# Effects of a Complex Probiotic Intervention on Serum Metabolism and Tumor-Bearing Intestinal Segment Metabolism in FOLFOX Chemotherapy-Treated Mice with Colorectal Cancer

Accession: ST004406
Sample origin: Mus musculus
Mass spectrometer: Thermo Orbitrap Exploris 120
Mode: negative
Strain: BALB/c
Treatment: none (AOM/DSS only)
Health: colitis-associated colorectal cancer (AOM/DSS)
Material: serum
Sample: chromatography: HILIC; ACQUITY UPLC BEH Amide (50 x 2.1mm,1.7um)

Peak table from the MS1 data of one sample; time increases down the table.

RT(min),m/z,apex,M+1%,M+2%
1.09,405.285,4.8e5,23,-
1.09,431.300,3.6e5,33,-
1.09,212.040,3.0e5,-,-
1.09,429.285,3.0e5,-,-
1.09,163.061,2.5e5,-,-
1.09,239.076,2.1e5,-,-
1.09,865.640,2.0e5,-,-
1.09,539.248,1.8e5,-,-
1.09,476.277,1.6e5,38,-
1.09,177.022,1.5e5,-,-
1.09,251.058,1.2e5,-,-
1.09,167.034,9.4e4,-,-
1.09,365.266,8.9e4,-,-
1.09,425.199,7.6e4,-,-
1.09,102.027,7.0e4,-,-
1.10,299.097,1.5e6,13,-
1.10,377.268,1.0e6,24,-
1.10,527.321,7.0e5,23,-
1.10,433.316,3.0e5,-,-
1.10,541.337,3.0e5,30,-
1.10,229.143,2.9e5,-,-
1.10,511.253,2.2e5,-,-
1.10,144.967,1.6e5,-,-
1.10,135.066,1.5e5,-,-
1.10,132.946,1.2e5,-,-
1.10,863.625,9.2e4,-,-
1.10,453.281,8.6e4,-,-
1.10,315.107,8.3e4,-,-
1.10,256.057,6.7e4,-,-
1.11,325.064,8.9e5,-,-
1.11,119.946,8.1e5,-,-
1.11,111.019,7.3e5,-,-
1.11,331.077,6.0e5,-,-
1.11,116.972,4.2e5,-,-
1.11,341.038,2.7e5,-,-
1.11,361.124,2.0e5,-,-
1.11,448.135,1.5e5,-,-
1.11,223.081,1.3e5,-,-
1.11,114.019,8.7e4,-,-
1.13,303.082,1.2e6,13,-
1.13,487.130,4.6e5,-,-
1.13,236.092,4.4e5,-,-
1.13,301.020,3.9e5,-,-
1.13,316.993,1.8e5,-,-
1.13,134.047,1.5e5,-,-
1.13,118.969,1.5e5,-,-
1.13,898.540,1.3e5,-,-
1.13,201.066,8.9e4,-,-
1.13,112.988,8.1e4,-,-
1.13,171.040,7.3e4,-,-
1.13,130.014,6.5e4,-,-
1.14,361.201,1.6e6,23,-
1.14,183.006,7.5e5,-,-
1.14,123.902,6.0e5,-,-
1.14,200.056,5.3e5,-,-
1.14,136.891,5.1e5,-,-
1.14,605.270,4.4e5,34,-
1.14,424.196,3.7e5,-,-
1.14,121.944,3.7e5,-,-
1.14,135.920,3.5e5,-,-
1.14,125.900,3.1e5,-,-
1.14,110.024,2.7e5,-,-
1.14,209.948,2.6e5,-,-
1.14,228.993,2.1e5,-,-
1.14,367.044,1.9e5,-,-
1.14,208.985,1.9e5,-,-
1.14,284.774,1.8e5,-,-
1.14,211.001,1.6e5,-,-
1.14,114.936,1.6e5,-,-
1.14,213.028,1.4e5,-,-
1.14,142.998,1.4e5,-,-
1.14,192.958,1.4e5,-,-
1.14,298.751,1.2e5,-,-
1.14,244.058,1.2e5,-,-
1.14,316.722,1.2e5,-,-
1.14,160.025,1.2e5,-,-
1.14,152.035,1.2e5,-,-
1.14,237.123,1.2e5,-,-
1.14,127.897,1.1e5,-,-
1.14,286.771,1.1e5,-,-
1.14,182.949,1.1e5,-,-
1.14,533.251,1.0e5,-,-
1.14,299.185,9.8e4,-,-
1.14,241.011,9.3e4,-,-
1.14,261.054,9.0e4,-,-
1.14,201.016,9.0e4,-,-
1.14,210.017,8.8e4,-,-
1.14,517.388,8.0e4,-,-
1.14,870.554,7.8e4,-,-
1.14,333.995,7.7e4,-,-
1.14,485.091,7.5e4,-,-
1.14,158.870,6.4e4,-,-
1.15,792.529,1.7e6,42,-
1.15,134.894,1.6e6,-,-
1.15,820.560,1.3e6,52,51
1.15,199.037,9.3e5,-,-
1.15,369.227,8.4e5,22,-
1.15,816.529,5.7e5,50,-
1.15,226.996,5.4e5,-,-
1.15,231.027,5.1e5,-,-
1.15,818.541,5.0e5,-,-
1.15,227.043,4.7e5,-,-
1.15,844.559,4.5e5,-,-
1.15,226.011,4.3e5,-,-
1.15,369.059,4.2e5,-,-
1.15,201.034,4.1e5,-,-
1.15,840.529,3.6e5,45,49
1.15,452.277,3.0e5,-,-
1.15,397.177,2.7e5,-,-
1.15,846.564,2.5e5,-,-
1.15,150.886,2.5e5,-,-
1.15,229.011,2.3e5,-,-
1.15,168.857,2.2e5,-,-
1.15,152.883,2.1e5,-,-
1.15,135.894,2.1e5,-,-
1.15,300.748,2.0e5,-,-
1.15,166.860,1.9e5,-,-
1.15,170.022,1.8e5,-,-
1.15,213.030,1.7e5,-,-
1.15,339.253,1.6e5,-,-
1.15,182.834,1.6e5,-,-
1.15,878.515,1.5e5,-,-
1.15,229.040,1.5e5,-,-
1.15,850.486,1.4e5,-,-
1.15,852.490,1.4e5,-,-
1.15,302.745,1.4e5,-,-
1.15,226.815,1.4e5,-,-
1.15,137.917,1.3e5,-,-
1.15,868.463,1.2e5,-,-
1.15,880.521,1.2e5,-,-
1.15,171.888,1.2e5,-,-
1.15,186.113,1.2e5,-,-
1.15,169.833,1.0e5,-,-
1.15,166.835,9.8e4,-,-
1.15,337.118,9.7e4,-,-
1.15,217.018,8.8e4,-,-
1.15,212.999,8.5e4,-,-
1.16,110.899,1.7e6,-,-
1.16,794.542,1.0e6,39,40
1.16,413.245,7.5e5,29,30
1.16,427.261,7.0e5,30,29
1.16,96.922,4.9e5,-,-
1.16,405.204,3.0e5,22,37
1.16,146.866,2.2e5,-,-
1.16,233.024,1.8e5,-,-
1.16,182.929,1.5e5,-,-
1.16,768.529,1.5e5,-,-
1.16,532.285,1.4e5,-,-
1.16,737.534,1.3e5,-,-
1.16,868.556,1.1e5,-,-
1.16,347.083,1.1e5,-,-
1.16,866.462,1.1e5,-,-
1.16,508.339,1.0e5,-,-
1.16,552.308,9.4e4,-,-
1.16,894.492,9.4e4,-,-
1.16,371.103,9.3e4,-,-
1.16,214.029,8.7e4,-,-
1.16,391.069,7.8e4,-,-
1.16,218.093,6.7e4,-,-
1.17,222.026,5.3e5,-,-
1.17,307.083,4.1e5,-,-
1.17,112.895,2.6e5,-,-
1.17,212.032,2.5e5,-,-
1.17,335.078,2.3e5,-,-
1.17,164.839,1.9e5,-,-
1.17,401.100,1.9e5,-,-
1.17,162.842,1.9e5,-,-
1.17,281.014,1.8e5,-,-
1.17,398.103,9.0e4,-,-
1.18,257.077,4.4e5,-,-
1.18,253.018,3.0e5,-,-
1.18,144.869,2.2e5,-,-
1.20,97.965,1.4e5,-,-
1.21,328.483,1.9e5,-,-
1.21,847.345,1.1e5,-,-
1.23,308.073,6.7e5,-,-
1.23,245.077,6.3e5,-,-
1.23,837.671,2.1e5,-,-
1.23,834.009,2.0e5,-,-
1.23,676.997,1.7e5,-,-
1.23,587.328,1.6e5,-,-
1.23,841.332,1.6e5,-,-
1.23,193.038,1.5e5,-,-
1.23,515.325,1.4e5,-,-
1.23,841.997,1.4e5,-,-
1.23,208.934,1.3e5,-,-
1.23,490.488,1.3e5,-,-
1.23,948.995,1.3e5,-,-
1.23,1060.694,1.2e5,-,-
1.23,198.954,1.2e5,-,-
1.23,331.478,1.2e5,-,-
1.23,948.245,1.2e5,-,-
1.23,952.020,1.1e5,-,-
1.23,873.668,9.0e4,-,-
1.24,836.006,7.9e5,-,-
1.24,195.975,7.8e5,-,-
1.24,837.337,6.8e5,26,-
1.24,838.670,6.4e5,77,-
1.24,193.978,5.5e5,-,-
1.24,693.999,4.7e5,25,-
